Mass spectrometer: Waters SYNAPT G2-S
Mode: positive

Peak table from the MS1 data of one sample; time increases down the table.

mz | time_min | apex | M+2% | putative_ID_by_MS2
384.2027 | 6.84 | 4.4e4 | - |
746.4186 | 6.84 | 3.7e4 | - |
789.3813 | 6.84 | 2.5e4 | - |
395.1938 | 6.84 | 2.3e4 | - |
786.1599 | 6.96 | 1.5e4 | 18 |
808.1415 | 6.96 | 8.6e3 | - |
371.2261 | 7.05 | 2.4e5 | - |
777.6270 | 7.05 | 1.8e4 | - |
777.8779 | 7.11 | 2.7e4 | - |
712.3569 | 7.19 | 9.3e3 | - |
573.2842 | 7.19 | 9.1e3 | - |
234.1485 | 7.25 | 3.8e4 | - | C14H20NO2+
758.9662 | 7.40 | 5.2e4 | - |
758.7661 | 7.40 | 5.0e4 | - |
759.1661 | 7.40 | 4.0e4 | - |
758.5656 | 7.40 | 2.6e4 | - |
759.3662 | 7.40 | 2.2e4 | - |
733.3654 | 7.54 | 1.6e4 | - |
709.9297 | 7.60 | 3.8e5 | - |
710.0726 | 7.60 | 3.5e5 | - |
710.2160 | 7.60 | 2.7e5 | - |
709.7861 | 7.60 | 2.6e5 | - |
828.0833 | 7.60 | 1.7e5 | - |
710.3588 | 7.60 | 1.7e5 | - |
679.0622 | 7.60 | 1.5e5 | - |
679.2051 | 7.60 | 1.3e5 | - |
827.9162 | 7.60 | 1.3e5 | - |
828.4174 | 7.60 | 1.2e5 | - |
621.3140 | 7.60 | 1.0e5 | - |
678.9190 | 7.60 | 1.0e5 | - |
709.6428 | 7.60 | 1.0e5 | - |
621.4394 | 7.60 | 9.8e4 | - |
679.3484 | 7.60 | 9.2e4 | - |
710.5020 | 7.60 | 8.6e4 | - |
621.1889 | 7.60 | 7.7e4 | - |
621.5650 | 7.60 | 7.1e4 | - |
792.0710 | 7.60 | 7.0e4 | - |
679.4914 | 7.60 | 6.1e4 | - |
594.3048 | 7.60 | 5.7e4 | - |
791.9034 | 7.60 | 5.5e4 | - |
594.4301 | 7.60 | 5.0e4 | - |
827.7490 | 7.60 | 4.7e4 | - |
694.9233 | 7.60 | 4.6e4 | - |
678.7751 | 7.60 | 4.4e4 | - |
594.1797 | 7.60 | 4.4e4 | - |
828.7512 | 7.60 | 4.2e4 | - |
695.0668 | 7.60 | 4.1e4 | - |
695.2100 | 7.60 | 3.4e4 | - |
679.6348 | 7.60 | 3.3e4 | - |
661.1977 | 7.60 | 3.2e4 | - |
619.0635 | 7.60 | 3.0e4 | - |
619.1889 | 7.60 | 2.9e4 | - |
621.0636 | 7.60 | 2.9e4 | - |
661.3408 | 7.60 | 2.8e4 | - |
619.3150 | 7.60 | 2.5e4 | - |
621.8156 | 7.60 | 2.4e4 | - |
791.7354 | 7.60 | 2.3e4 | - |
670.9159 | 7.60 | 1.8e4 | - |
671.0588 | 7.60 | 1.7e4 | - |
478.2328 | 7.60 | 1.6e4 | - |
670.7716 | 7.60 | 1.5e4 | - |
694.6377 | 7.60 | 1.5e4 | - |
695.4967 | 7.60 | 1.5e4 | - |
637.3094 | 7.60 | 1.4e4 | - |
594.8047 | 7.60 | 1.4e4 | - |
546.6200 | 7.60 | 1.1e4 | - |
671.2003 | 7.60 | 1.0e4 | - |
707.3553 | 7.60 | 9.9e3 | - |
810.5766 | 7.60 | 9.9e3 | - |
782.5680 | 7.60 | 9.1e3 | - |
707.7857 | 7.60 | 8.9e3 | - |
619.5638 | 7.60 | 8.9e3 | - |
661.5417 | 7.60 | 8.7e3 | - |
770.3936 | 7.75 | 1.6e4 | - |
702.3572 | 7.75 | 1.0e4 | - |
642.3311 | 7.75 | 8.6e3 | - |
694.7800 | 7.83 | 3.6e4 | - |
695.3528 | 7.83 | 2.5e4 | - |
689.3506 | 7.83 | 1.9e4 | - |
618.9375 | 7.83 | 1.8e4 | - |
593.1806 | 7.83 | 9.5e3 | - |
676.4870 | 7.83 | 9.2e3 | - |
218.0758 | 7.90 | 1.1e4 | - |
565.5999 | 7.90 | 1.1e4 | - |
677.4881 | 7.96 | 1.6e4 | - |
677.3457 | 7.96 | 1.4e4 | - |
592.9299 | 7.96 | 1.4e4 | - |
677.6325 | 7.96 | 1.3e4 | - |
593.0546 | 7.96 | 1.3e4 | - |
677.7745 | 7.96 | 1.2e4 | - |
592.8015 | 7.96 | 1.0e4 | - |
778.3801 | 8.04 | 6.9e4 | - |
778.8810 | 8.04 | 1.5e4 | - |
758.9660 | 8.18 | 1.1e5 | - |
758.7659 | 8.18 | 1.0e5 | - |
759.1660 | 8.18 | 8.7e4 | - |
759.3667 | 8.18 | 5.2e4 | - |
759.5665 | 8.18 | 2.6e4 | - |
637.3091 | 8.18 | 1.1e4 | - |
687.3468 | 8.68 | 1.3e4 | - |
785.3912 | 8.74 | 1.2e4 | - |
585.2857 | 8.94 | 1.5e4 | - |
273.1664 | 8.94 | 8.7e3 | - |
845.4157 | 9.67 | 1.7e4 | - |
803.2382 | 9.67 | 1.7e4 | - |
793.3848 | 9.67 | 1.3e4 | - |
805.3970 | 9.67 | 9.5e3 | - |
763.2301 | 9.73 | 6.2e4 | - |
808.7932 | 9.73 | 5.9e4 | - |
839.4509 | 9.73 | 5.7e4 | - |
808.8941 | 9.73 | 5.6e4 | - |
799.3843 | 9.73 | 4.9e4 | 16 |
808.6423 | 9.73 | 4.1e4 | - |
808.6930 | 9.73 | 4.1e4 | - |
808.9437 | 9.73 | 3.7e4 | - |
730.2188 | 9.73 | 3.7e4 | - |
770.2806 | 9.73 | 3.4e4 | - |
839.2505 | 9.73 | 3.2e4 | - |
809.0452 | 9.73 | 3.0e4 | - |
770.3745 | 9.73 | 2.9e4 | - |
766.8780 | 9.73 | 2.8e4 | - |
756.1252 | 9.73 | 2.4e4 | - |
755.8715 | 9.73 | 2.3e4 | - |
766.7532 | 9.73 | 2.2e4 | - |
755.9975 | 9.73 | 2.2e4 | - |
767.1281 | 9.73 | 2.2e4 | - |
770.2311 | 9.73 | 2.1e4 | - |
799.8138 | 9.73 | 2.1e4 | - |
835.0897 | 9.73 | 1.7e4 | - |
835.3017 | 9.73 | 1.7e4 | - |
770.1369 | 9.73 | 1.7e4 | - |
730.3499 | 9.73 | 1.7e4 | - |
807.6330 | 9.73 | 1.5e4 | - |
803.0413 | 9.73 | 1.5e4 | - |
785.3899 | 9.73 | 1.4e4 | - |
809.1937 | 9.73 | 1.4e4 | - |
841.9989 | 9.73 | 1.3e4 | - |
735.3586 | 9.73 | 1.3e4 | - |
847.5538 | 9.73 | 1.2e4 | - |
783.1634 | 9.73 | 1.1e4 | - |
764.9940 | 9.73 | 1.1e4 | - |
808.3888 | 9.73 | 1.1e4 | - |
841.3982 | 9.73 | 1.1e4 | - |
735.4013 | 9.73 | 1.1e4 | - |
839.1589 | 9.73 | 1.1e4 | - |
845.5683 | 9.73 | 8.7e3 | - |
763.3658 | 9.82 | 5.1e4 | - |
808.7429 | 9.82 | 5.1e4 | - |
808.9945 | 9.82 | 3.2e4 | - |
770.4232 | 9.82 | 3.1e4 | - |
770.3275 | 9.82 | 2.9e4 | - |
783.3763 | 9.82 | 2.6e4 | - |
832.3993 | 9.82 | 2.5e4 | - |
767.0022 | 9.82 | 2.3e4 | - |
785.7925 | 9.82 | 2.2e4 | - |
808.5939 | 9.82 | 2.1e4 | - |
801.9064 | 9.82 | 1.5e4 | - |
766.6264 | 9.82 | 1.4e4 | - |
786.1919 | 9.82 | 1.4e4 | - |
835.1475 | 9.82 | 1.3e4 | - |
756.2486 | 9.82 | 1.2e4 | - |
756.5348 | 9.82 | 1.2e4 | - |
807.3826 | 9.82 | 1.1e4 | - |
783.8731 | 9.82 | 9.2e3 | - |
809.2449 | 9.82 | 8.7e3 | - |
808.8425 | 9.89 | 4.0e4 | - |
836.4053 | 9.89 | 9.1e3 | - |
847.8484 | 9.89 | 8.6e3 | - |
846.2565 | 9.95 | 2.4e4 | - |
746.3793 | 10.04 | 1.7e5 | - |
746.2962 | 10.04 | 1.6e5 | - |
746.4629 | 10.04 | 1.5e5 | - |
814.1401 | 10.04 | 1.5e5 | - |
814.2321 | 10.04 | 1.3e5 | - |
814.0499 | 10.04 | 1.3e5 | - |
746.2125 | 10.04 | 1.2e5 | - |
814.3230 | 10.04 | 1.1e5 | - |
813.9583 | 10.04 | 1.1e5 | - |
746.6296 | 10.04 | 1.0e5 | - |
689.1202 | 10.04 | 8.9e4 | - |
814.4133 | 10.04 | 8.7e4 | - |
688.9664 | 10.04 | 8.5e4 | - |
746.7132 | 10.04 | 7.5e4 | - |
813.8678 | 10.04 | 5.7e4 | - |
814.5052 | 10.04 | 5.4e4 | - |
764.8005 | 10.04 | 4.0e4 | - |
764.6562 | 10.04 | 3.7e4 | - |
764.9432 | 10.04 | 3.5e4 | - |
765.0864 | 10.04 | 2.8e4 | - |
772.9473 | 10.04 | 2.4e4 | - |
848.9409 | 10.04 | 1.9e4 | - |
842.4123 | 10.04 | 1.6e4 | - |
788.3767 | 10.04 | 1.1e4 | - |
848.4008 | 10.10 | 3.3e4 | - |
849.0203 | 10.10 | 1.5e4 | - |
847.4495 | 10.10 | 1.4e4 | - |
835.4096 | 10.19 | 2.5e4 | - |
751.8712 | 10.19 | 1.8e4 | - |
799.8917 | 10.19 | 1.1e4 | - |
824.8395 | 10.34 | 1.4e4 | - |
842.4443 | 10.34 | 1.3e4 | - |
827.0520 | 10.34 | 1.3e4 | - |
792.5901 | 10.34 | 1.3e4 | - |
827.1377 | 10.34 | 1.2e4 | - |
826.8808 | 10.34 | 1.2e4 | - |
827.6208 | 10.34 | 1.1e4 | - |
791.9288 | 10.34 | 9.5e3 | - |
596.2961 | 10.40 | 2.7e4 | - |
761.7297 | 10.40 | 2.0e4 | - |
618.2778 | 10.40 | 1.6e4 | - |
848.3626 | 10.40 | 9.6e3 | - |
480.2749 | 10.46 | 2.4e5 | - |
462.2644 | 10.46 | 1.6e5 | - |
478.2591 | 10.61 | 9.5e4 | - |
460.2483 | 10.61 | 4.8e4 | - |
462.2651 | 10.91 | 5.0e6 | - |
480.2750 | 10.91 | 8.2e5 | - |
538.2775 | 10.91 | 5.7e5 | - |
520.2671 | 10.91 | 1.4e5 | - |
126.0218 | 10.91 | 3.0e4 | - |
199.1474 | 10.91 | 1.3e4 | - |
157.1006 | 10.91 | 8.8e3 | - |
560.2592 | 10.97 | 1.2e5 | - |
673.2252 | 10.97 | 2.5e4 | - | C25H41N2O19+
542.2491 | 11.05 | 1.4e4 | - |
511.2995 | 11.12 | 5.5e4 | - |
471.3074 | 11.12 | 2.0e4 | - |
453.2972 | 11.12 | 1.8e4 | - |
417.2788 | 11.12 | 1.0e4 | - |
391.2068 | 11.20 | 2.8e4 | - |
489.3169 | 11.20 | 1.7e4 | - |
355.2614 | 11.26 | 3.1e5 | - |
159.1166 | 11.26 | 1.2e4 | - |
441.1492 | 11.35 | 3.4e4 | - |
301.2148 | 11.41 | 1.9e4 | - |
473.3213 | 11.41 | 1.5e4 | - |
512.3334 | 11.47 | 5.9e4 | - |
439.3176 | 11.47 | 1.1e4 | - |
399.3235 | 11.47 | 1.1e4 | - |
393.3128 | 11.47 | 9.0e3 | - |
475.3366 | 11.47 | 8.9e3 | - |
457.3269 | 11.47 | 8.8e3 | - |
355.2617 | 11.55 | 8.8e5 | - |
464.2804 | 11.55 | 5.0e5 | 7 |
240.2316 | 11.55 | 3.8e5 | - |
522.2828 | 11.55 | 9.0e4 | - |
544.2646 | 11.55 | 6.2e4 | 8 |
337.2511 | 11.55 | 3.9e4 | - |
482.2901 | 11.55 | 2.8e4 | - |
504.2717 | 11.55 | 2.5e4 | - |
538.2510 | 11.55 | 1.7e4 | - |
339.2667 | 11.55 | 1.5e4 | - |
560.2389 | 11.55 | 1.2e4 | - |
486.2619 | 11.55 | 9.9e3 | - |
245.1526 | 11.55 | 8.9e3 | - |
368.2777 | 11.62 | 1.0e4 | - |
413.3024 | 11.62 | 1.0e4 | - |
105.0701 | 11.70 | 2.0e4 | - |
534.3153 | 11.70 | 9.4e3 | - |
839.4562 | 11.76 | 5.8e4 | - |
839.6556 | 11.76 | 4.9e4 | - |
839.2553 | 11.76 | 4.4e4 | - |
839.8564 | 11.76 | 3.6e4 | - |
840.0555 | 11.76 | 1.9e4 | - |
463.3032 | 11.76 | 1.5e4 | - |
844.0521 | 11.76 | 9.9e3 | - |
445.2910 | 11.85 | 2.4e4 | - |
839.0543 | 11.85 | 2.0e4 | - |
505.2737 | 11.85 | 8.8e3 | - |
475.1376 | 11.91 | 2.8e4 | 17 |
389.1919 | 11.91 | 2.6e4 | - |
395.3287 | 11.91 | 2.5e4 | - |
359.2179 | 11.91 | 1.9e4 | - |
615.3496 | 11.91 | 1.7e4 | - |
339.2878 | 11.91 | 1.6e4 | - |
475.2803 | 11.91 | 1.3e4 | - |
556.2973 | 11.91 | 8.6e3 | - |
578.3070 | 11.91 | 8.6e3 | - |
441.3384 | 11.97 | 1.5e5 | - |
279.1225 | 11.97 | 1.5e4 | - |
437.1919 | 12.05 | 7.4e5 | - |
119.0859 | 12.05 | 2.4e5 | - |
369.2773 | 12.05 | 3.6e4 | - |
337.2341 | 12.05 | 1.9e4 | - |
492.3062 | 12.05 | 1.3e4 | - |
133.0649 | 12.05 | 1.0e4 | - |
279.2311 | 12.05 | 8.7e3 | - |
268.2629 | 12.12 | 4.8e5 | - |
393.3075 | 12.12 | 3.3e5 | - |
562.3126 | 12.12 | 1.5e4 | - |
212.9697 | 12.12 | 1.1e4 | - |
335.2188 | 12.12 | 9.7e3 | - |
780.5471 | 12.20 | 1.2e5 | - |
796.5210 | 12.20 | 3.2e4 | - |
399.3272 | 12.20 | 2.6e4 | - |
361.2332 | 12.20 | 2.6e4 | - |
526.3113 | 12.20 | 2.2e4 | - |
397.1608 | 12.20 | 1.2e4 | - |
303.2308 | 12.20 | 8.7e3 | - |
542.3218 | 12.26 | 3.8e6 | - | LPC 20:5, C28H48NO7P [M+H]+
518.3220 | 12.26 | 8.0e5 | - | LPC 18:3, C26H48NO7P [M+H]+
564.3038 | 12.26 | 5.7e5 | - |
544.3276 | 12.26 | 1.8e5 | - |
490.2883 | 12.26 | 4.6e4 | - |
476.2787 | 12.26 | 1.8e4 | - |
613.3343 | 12.26 | 1.1e4 | - |
221.0802 | 12.26 | 1.1e4 | - |
540.3034 | 12.35 | 1.3e5 | - | C26H48NNaO7P+
506.3219 | 12.35 | 1.6e4 | - |
397.3091 | 12.35 | 1.6e4 | - |
494.3224 | 12.41 | 5.0e6 | - |
516.3039 | 12.41 | 7.7e5 | - |
457.2306 | 12.41 | 9.9e4 | - |
332.3303 | 12.41 | 1.5e4 | - |
361.2726 | 12.47 | 5.2e5 | - |
478.2911 | 12.47 | 9.8e4 | - |
566.3187 | 12.47 | 8.6e4 | - |
385.2721 | 12.47 | 4.3e4 | - |
583.3200 | 12.47 | 1.4e4 | - |
582.2935 | 12.47 | 1.4e4 | - |
538.3469 | 12.47 | 1.1e4 | - |
568.3382 | 12.55 | 7.9e6 | - |
544.3372 | 12.55 | 8.6e5 | - | LPC 20:4, C28H50NO7P [M+H]+
503.2940 | 12.55 | 6.1e5 | - |
284.3307 | 12.55 | 5.0e5 | - |
482.3224 | 12.55 | 3.5e5 | - |
524.2724 | 12.55 | 2.2e5 | - |
526.2904 | 12.55 | 1.5e5 | - |
485.2837 | 12.55 | 1.1e5 | - |
301.2152 | 12.55 | 2.5e4 | - |
520.3385 | 12.61 | 8.3e6 | 7 |
542.3193 | 12.61 | 5.1e5 | - |
502.3271 | 12.61 | 4.9e5 | - |
616.4602 | 12.61 | 2.9e5 | - |
660.4863 | 12.61 | 2.7e5 | - |
572.4344 | 12.61 | 2.1e5 | - |
104.1073 | 12.61 | 1.6e5 | - |
748.5379 | 12.61 | 1.2e5 | - |
483.2457 | 12.61 | 7.1e4 | - |
621.4155 | 12.61 | 4.5e4 | - |
577.3893 | 12.61 | 3.1e4 | - |
555.4078 | 12.61 | 2.5e4 | - |
548.2954 | 12.61 | 2.1e4 | - |
484.3824 | 12.70 | 4.2e5 | - |
528.4082 | 12.70 | 3.2e5 | - |
508.3377 | 12.70 | 3.1e5 | - |
423.3300 | 12.70 | 3.0e5 | - |
379.3040 | 12.70 | 2.9e5 | - |
401.2858 | 12.70 | 2.2e5 | - |
467.3558 | 12.70 | 1.5e5 | - |
445.3118 | 12.70 | 1.5e5 | - |
489.3377 | 12.70 | 7.0e4 | - |
313.2340 | 12.70 | 5.3e4 | - |
133.0862 | 12.70 | 5.2e4 | - |
511.3817 | 12.70 | 5.2e4 | - |
195.1223 | 12.70 | 3.4e4 | - |
177.1119 | 12.70 | 2.7e4 | - |
461.2856 | 12.70 | 2.7e4 | - |
505.3106 | 12.70 | 2.3e4 | - |
184.0732 | 12.76 | 1.6e6 | 1 |
518.3194 | 12.76 | 6.8e5 | - |
599.4361 | 12.76 | 9.9e4 | - |
534.2932 | 12.76 | 9.6e4 | - |
125.0001 | 12.76 | 4.3e4 | - |
327.2309 | 12.76 | 1.6e4 | - |
240.0986 | 12.76 | 8.6e3 | - |
454.2910 | 12.84 | 2.6e6 | - | LPE 16:0, C21H44NO7P [M+H]+
313.2727 | 12.84 | 1.0e6 | - |
546.3526 | 12.84 | 7.0e5 | - |
476.2724 | 12.84 | 4.5e5 | - |
303.2308 | 12.84 | 5.2e4 | - |
528.3422 | 12.84 | 1.8e4 | - |
496.3387 | 12.91 | 8.5e6 | 7 | LPC 16:0, C24H50NO7P [M+H]+
478.3272 | 12.91 | 7.3e5 | - |
104.1072 | 12.91 | 2.2e5 | - |
459.2465 | 12.91 | 6.1e4 | 6 | C21H41NaO7P+
480.3067 | 12.97 | 6.9e5 | - | LPE 18:1, C23H46NO7P [M+H]+
339.2883 | 12.97 | 1.6e5 | - |
502.2884 | 12.97 | 1.0e5 | - |
301.2151 | 12.97 | 9.2e3 | - |
522.3532 | 13.05 | 4.7e6 | 4 | C26H53NO7P+
544.3348 | 13.05 | 4.9e5 | - | C26H52NO7P [M+Na]+
570.2800 | 13.05 | 3.8e5 | 5 | C28H45NO9P+
482.3581 | 13.05 | 2.9e5 | - | C24H53NO6P+
504.3420 | 13.05 | 1.8e5 | - |
560.3087 | 13.05 | 1.3e5 | - |
552.2695 | 13.05 | 7.8e4 | - |
592.2617 | 13.05 | 7.3e4 | - |
485.2612 | 13.05 | 5.9e4 | - |
385.2722 | 13.05 | 4.5e4 | - |
625.4516 | 13.05 | 2.7e4 | - |
311.2361 | 13.05 | 2.0e4 | - |
487.2667 | 13.05 | 1.9e4 | - |
465.2381 | 13.05 | 1.2e4 | - |
133.0860 | 13.05 | 9.7e3 | - |
608.2355 | 13.05 | 9.3e3 | - |
825.5519 | 13.05 | 9.3e3 | - |
177.1118 | 13.05 | 9.0e3 | - |
546.2801 | 13.11 | 2.0e5 | - | C26H44NO9P [M+H]+
732.5455 | 13.11 | 1.4e5 | 9 |
